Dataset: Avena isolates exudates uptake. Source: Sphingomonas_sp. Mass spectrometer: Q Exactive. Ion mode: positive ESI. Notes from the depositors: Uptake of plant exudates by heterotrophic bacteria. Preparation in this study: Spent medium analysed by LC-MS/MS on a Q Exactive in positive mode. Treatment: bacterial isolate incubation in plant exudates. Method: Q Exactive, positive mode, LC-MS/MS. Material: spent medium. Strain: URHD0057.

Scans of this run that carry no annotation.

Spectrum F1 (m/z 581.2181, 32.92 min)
|Mass|I(rel)|
|---:|---:|
|302.1043|1000|
|581.2182|240|
|144.9935|157|
|180.0993|83|
|113.0606|78|
|303.1068|60|
|72.0818|49|

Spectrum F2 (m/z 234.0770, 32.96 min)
|Mass|I(rel)|
|---:|---:|
|144.9936|1000|
|234.0777|663|
|112.0741|293|

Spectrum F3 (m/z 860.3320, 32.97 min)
|Mass|I(rel)|
|---:|---:|
|302.1044|1000|
|581.2202|220|
|144.9935|102|
|860.3223|69|
|303.1074|63|
|113.0606|53|
|180.1004|26|

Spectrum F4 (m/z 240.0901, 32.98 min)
|Mass|I(rel)|
|---:|---:|
|240.0908|1000|
|73.0294|361|
|168.0695|191|
|198.9856|40|
|100.8850|23|
|110.8434|21|

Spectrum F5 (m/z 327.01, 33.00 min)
|Mass|I(rel)|
|---:|---:|
|98.9850|1000|
|174.9931|364|
|251.0009|162|
|212.8427|31|
|175.8156|27|
|170.0192|27|

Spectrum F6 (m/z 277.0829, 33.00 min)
|Mass|I(rel)|
|---:|---:|
|277.0841|1000|
|144.9935|751|
|155.0795|401|
|112.0741|275|
|72.0818|219|
|190.0515|200|
|258.9523|97|

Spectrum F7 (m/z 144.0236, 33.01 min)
|Mass|I(rel)|
|---:|---:|
|139.0188|1000|
|121.0083|618|
|97.0084|110|
|144.0242|50|
|120.0244|23|

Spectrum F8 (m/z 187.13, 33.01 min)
|Mass|I(rel)|
|---:|---:|
|181.0294|1000|
|163.0188|988|
|187.1269|586|
|88.0225|582|
|164.0218|216|
|182.0330|174|
|83.0865|78|
|139.0190|75|
|121.0086|59|
|130.9392|50|

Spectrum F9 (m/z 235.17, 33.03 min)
|Mass|I(rel)|
|---:|---:|
|235.1702|1000|
|144.9936|700|
|112.0740|160|
|145.9966|102|
|146.9892|101|
|179.1066|36|
|128.9536|26|
|164.1223|25|
|113.0779|25|
|155.8234|24|

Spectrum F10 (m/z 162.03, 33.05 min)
|Mass|I(rel)|
|---:|---:|
|139.0187|1000|
|121.0082|705|
|105.0342|435|
|145.0091|159|

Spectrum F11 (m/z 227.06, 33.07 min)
|Mass|I(rel)|
|---:|---:|
|181.0294|1000|
|163.0187|961|
|186.0348|717|
|114.9623|233|
|210.0801|66|
|58.0662|55|
|204.0446|48|
|212.8461|43|
|92.9478|35|

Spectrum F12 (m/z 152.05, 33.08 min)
|Mass|I(rel)|
|---:|---:|
|152.0478|1000|
|59.0741|222|
|58.0662|166|
|114.0926|13|
|130.1342|12|
|124.0393|12|
|79.9155|11|
|77.9339|10|

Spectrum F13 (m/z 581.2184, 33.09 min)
|Mass|I(rel)|
|---:|---:|
|302.1045|1000|
|581.2205|297|
|144.9937|185|
|113.0604|85|
|180.1004|69|
|72.0819|25|
|303.1075|23|

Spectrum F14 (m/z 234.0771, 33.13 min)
|Mass|I(rel)|
|---:|---:|
|144.9935|1000|
|234.0778|805|
|112.0740|338|
|145.9972|23|

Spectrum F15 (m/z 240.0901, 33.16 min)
|Mass|I(rel)|
|---:|---:|
|240.0908|1000|
|73.0295|357|
|168.0697|138|
|188.1100|24|
|103.0756|23|
|67.9042|22|
|65.0414|21|
|105.8485|20|
|78.0023|19|

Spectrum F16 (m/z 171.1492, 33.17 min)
|Mass|I(rel)|
|---:|---:|
|171.1499|1000|
|89.0718|635|
|72.0454|303|
|83.0864|72|

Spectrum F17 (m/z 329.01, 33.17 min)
|Mass|I(rel)|
|---:|---:|
|98.9850|1000|
|174.9929|361|
|252.9977|232|
|176.9894|162|
|201.8685|40|
|197.7675|36|
|102.8862|34|
|69.0471|30|

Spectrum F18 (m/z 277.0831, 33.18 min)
|Mass|I(rel)|
|---:|---:|
|277.0836|1000|
|144.9935|650|
|155.0795|411|
|112.0741|223|
|190.0517|104|
|258.9528|77|
|157.0508|75|
|72.0817|64|
|75.0817|52|
|69.9787|47|

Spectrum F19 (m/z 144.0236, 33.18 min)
|Mass|I(rel)|
|---:|---:|
|139.0187|1000|
|121.0083|633|
|97.0085|74|
|144.0245|29|
|120.0240|22|

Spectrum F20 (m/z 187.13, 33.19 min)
|Mass|I(rel)|
|---:|---:|
|163.0188|1000|
|181.0294|978|
|187.1270|614|
|88.0225|546|
|164.0222|177|
|182.0327|157|
|83.0866|87|
|139.0186|59|
|121.0083|49|
|130.9389|23|

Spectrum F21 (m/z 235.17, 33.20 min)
|Mass|I(rel)|
|---:|---:|
|235.1702|1000|
|144.9936|837|
|112.0741|274|
|146.9897|123|
|145.9968|123|
|113.0778|36|
|179.1082|36|
|128.9547|26|
|59.0870|20|

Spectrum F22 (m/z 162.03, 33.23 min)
|Mass|I(rel)|
|---:|---:|
|139.0189|1000|
|121.0083|607|
|144.0245|187|

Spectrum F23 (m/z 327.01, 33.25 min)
|Mass|I(rel)|
|---:|---:|
|98.9851|1000|
|174.9928|465|
|251.0000|149|
|233.8644|37|
|240.7307|35|
|140.9403|33|
|50.9802|24|

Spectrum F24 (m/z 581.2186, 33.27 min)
|Mass|I(rel)|
|---:|---:|
|302.1047|1000|
|581.2205|273|
|144.9935|193|
|113.0606|78|
|180.1003|74|
|303.1078|73|
|72.0818|21|

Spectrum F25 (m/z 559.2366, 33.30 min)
|Mass|I(rel)|
|---:|---:|
|280.1223|1000|
|113.0605|707|
|559.2373|214|
|281.1267|48|
|280.0913|39|
|439.2251|37|
|179.1560|29|

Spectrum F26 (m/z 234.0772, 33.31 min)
|Mass|I(rel)|
|---:|---:|
|144.9937|1000|
|234.0780|754|
|112.0742|283|

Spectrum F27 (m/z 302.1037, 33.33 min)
|Mass|I(rel)|
|---:|---:|
|302.1042|1000|
|144.9936|820|
|113.0605|392|
|180.1003|270|
|72.0818|239|

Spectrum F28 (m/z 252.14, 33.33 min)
|Mass|I(rel)|
|---:|---:|
|98.9850|1000|
|104.1077|984|
|182.0898|96|
|59.0502|85|
|93.0914|83|
|69.0346|77|
|66.0263|62|

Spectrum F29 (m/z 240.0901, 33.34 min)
|Mass|I(rel)|
|---:|---:|
|240.0908|1000|
|73.0295|400|
|168.0696|146|
|212.8324|35|
|139.1237|27|
|161.8808|23|
|135.9576|23|
|83.8864|19|

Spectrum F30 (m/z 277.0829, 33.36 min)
|Mass|I(rel)|
|---:|---:|
|277.0846|1000|
|144.9936|583|
|155.0798|262|
|112.0741|203|
|190.0523|92|
|72.0817|91|
|258.9529|89|
|212.8335|64|
|98.9610|55|
|74.0534|50|
|64.8991|49|
|50.0638|48|

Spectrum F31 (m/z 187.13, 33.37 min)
|Mass|I(rel)|
|---:|---:|
|163.0188|1000|
|181.0294|972|
|187.1270|617|
|88.0225|562|
|164.0220|202|
|182.0329|188|
|83.0863|92|
|139.0186|53|
|130.9394|24|
|121.0083|23|
|165.0240|21|

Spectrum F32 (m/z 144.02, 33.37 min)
|Mass|I(rel)|
|---:|---:|
|139.0188|1000|
|121.0083|573|
|97.0086|116|
|120.0242|62|

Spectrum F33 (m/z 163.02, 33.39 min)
|Mass|I(rel)|
|---:|---:|
|163.0187|1000|
|139.0186|109|
|121.0082|101|
|105.0343|86|
|145.0080|18|
|132.8689|12|

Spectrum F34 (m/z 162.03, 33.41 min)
|Mass|I(rel)|
|---:|---:|
|139.0188|1000|
|121.0082|387|
|105.0344|203|
|144.0239|159|
|133.0653|111|
|69.9779|81|
|55.9500|79|
|52.9128|72|

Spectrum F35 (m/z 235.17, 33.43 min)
|Mass|I(rel)|
|---:|---:|
|235.1703|1000|
|144.9936|726|
|112.0746|176|
|145.9969|122|
|146.9894|56|
|113.0775|31|
|179.1080|29|
|196.1503|24|
|214.9715|23|
|57.0709|23|

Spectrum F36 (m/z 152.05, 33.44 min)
|Mass|I(rel)|
|---:|---:|
|152.0479|1000|
|59.0740|206|
|58.0663|136|
|143.1381|11|
|65.9563|11|
|102.9502|11|
|64.9285|9|

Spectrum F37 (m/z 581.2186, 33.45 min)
|Mass|I(rel)|
|---:|---:|
|302.1045|1000|
|581.2195|193|
|144.9935|189|
|180.0999|92|
|113.0606|88|
|72.0818|62|
|303.1066|26|

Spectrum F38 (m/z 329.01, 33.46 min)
|Mass|I(rel)|
|---:|---:|
|98.9850|1000|
|174.9927|287|
|176.9896|173|
|252.9986|75|
|63.0429|28|

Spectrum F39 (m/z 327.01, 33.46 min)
|Mass|I(rel)|
|---:|---:|
|98.9850|1000|
|174.9931|604|
|251.0016|179|
|305.8837|35|

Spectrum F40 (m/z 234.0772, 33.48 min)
|Mass|I(rel)|
|---:|---:|
|144.9935|1000|
|234.0778|744|
|112.0741|348|
|88.0225|22|

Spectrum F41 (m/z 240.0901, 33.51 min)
|Mass|I(rel)|
|---:|---:|
|240.0908|1000|
|73.0295|392|
|168.0694|168|
|198.9865|37|
|222.1570|33|
|54.0523|30|
|110.8630|29|
|105.8904|29|
|113.0870|26|
|89.0609|26|

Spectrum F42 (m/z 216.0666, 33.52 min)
|Mass|I(rel)|
|---:|---:|
|144.9934|1000|
|173.0816|358|
|155.0706|143|
|74.0976|128|
|216.0669|96|

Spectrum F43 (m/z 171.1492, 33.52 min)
|Mass|I(rel)|
|---:|---:|
|171.1498|1000|
|89.0719|510|
|72.0455|258|
|83.0866|75|

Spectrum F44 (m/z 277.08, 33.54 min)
|Mass|I(rel)|
|---:|---:|
|277.0835|1000|
|144.9935|734|
|155.0794|341|
|190.0515|94|
|157.0501|87|
|72.0817|86|
|112.0737|84|
|212.8424|74|
|202.1891|73|
|102.8658|70|
|62.9283|52|

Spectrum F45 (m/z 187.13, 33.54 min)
|Mass|I(rel)|
|---:|---:|
|181.0294|1000|
|163.0188|937|
|187.1271|547|
|88.0225|523|
|182.0326|169|
|164.0222|161|
|83.0864|91|
|121.0084|61|
|139.0187|58|
|130.9392|43|

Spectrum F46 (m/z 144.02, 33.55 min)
|Mass|I(rel)|
|---:|---:|
|139.0187|1000|
|121.0082|643|
|97.0085|110|
|120.0243|48|

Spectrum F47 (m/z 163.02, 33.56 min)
|Mass|I(rel)|
|---:|---:|
|163.0188|1000|
|139.0185|153|
|105.0344|90|
|121.0082|75|
|145.0084|18|
|137.0392|9|

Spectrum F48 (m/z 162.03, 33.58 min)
|Mass|I(rel)|
|---:|---:|
|139.0187|1000|
|121.0085|588|
|144.0242|368|
|105.0343|170|
|53.8916|90|
|145.0080|84|

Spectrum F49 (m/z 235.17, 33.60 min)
|Mass|I(rel)|
|---:|---:|
|235.1698|1000|
|144.9936|656|
|112.0739|191|
|145.9966|83|
|146.9898|37|
|179.1076|32|
|128.9537|26|
|129.1065|21|
|52.9647|17|

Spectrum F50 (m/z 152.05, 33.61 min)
|Mass|I(rel)|
|---:|---:|
|152.0478|1000|
|59.0741|185|
|58.0663|149|
|93.0708|12|
|140.8596|10|
|57.9337|9|

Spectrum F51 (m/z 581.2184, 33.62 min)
|Mass|I(rel)|
|---:|---:|
|302.1044|1000|
|581.2212|253|
|144.9934|184|
|113.0604|93|
|303.1069|42|
|180.0998|38|
|72.0819|24|
|250.2316|23|

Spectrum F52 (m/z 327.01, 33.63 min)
|Mass|I(rel)|
|---:|---:|
|98.9850|1000|
|174.9927|490|
|251.0013|133|
|267.9422|30|
|70.9146|23|

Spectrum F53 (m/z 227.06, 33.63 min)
|Mass|I(rel)|
|---:|---:|
|163.0186|1000|
|181.0293|886|
|186.0345|533|
|114.9620|322|
|210.0779|60|
|142.8904|57|
|193.7739|55|
|183.1181|49|
|141.0267|48|
|78.9186|45|

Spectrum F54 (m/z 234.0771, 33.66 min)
|Mass|I(rel)|
|---:|---:|
|144.9935|1000|
|234.0779|812|
|112.0740|325|

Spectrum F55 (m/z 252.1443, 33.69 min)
|Mass|I(rel)|
|---:|---:|
|252.1450|1000|
|104.1079|430|
|98.9851|391|
|132.1021|59|
|212.8227|29|
|69.0346|21|
|105.9795|19|

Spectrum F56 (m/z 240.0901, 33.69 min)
|Mass|I(rel)|
|---:|---:|
|240.0910|1000|
|73.0294|409|
|168.0699|154|
|198.9846|55|

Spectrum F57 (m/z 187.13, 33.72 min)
|Mass|I(rel)|
|---:|---:|
|163.0188|1000|
|181.0294|970|
|187.1270|631|
|88.0225|576|
|182.0327|187|
|164.0221|178|
|83.0867|97|
|139.0185|51|
|121.0084|28|
|130.9391|24|
|145.0082|21|

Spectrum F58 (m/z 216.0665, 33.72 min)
|Mass|I(rel)|
|---:|---:|
|144.9937|1000|
|155.0705|151|
|173.0818|148|
|74.0975|117|
|111.0450|104|
|116.0535|92|
|109.0720|80|
|216.0666|78|
|84.0614|68|
|138.8925|62|
|53.8946|57|

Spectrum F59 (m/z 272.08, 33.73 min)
|Mass|I(rel)|
|---:|---:|
|272.0806|1000|
|130.1234|789|
|58.0662|665|
|166.0540|644|
|88.0768|85|
|212.8419|58|
|242.2542|56|
|112.1407|51|
|65.9678|45|
|57.0584|40|
|52.9183|38|

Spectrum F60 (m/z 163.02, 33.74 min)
|Mass|I(rel)|
|---:|---:|
|163.0188|1000|
|139.0190|158|
|121.0082|101|
|105.0343|98|
|145.0089|15|
|126.8860|12|
|50.9534|11|
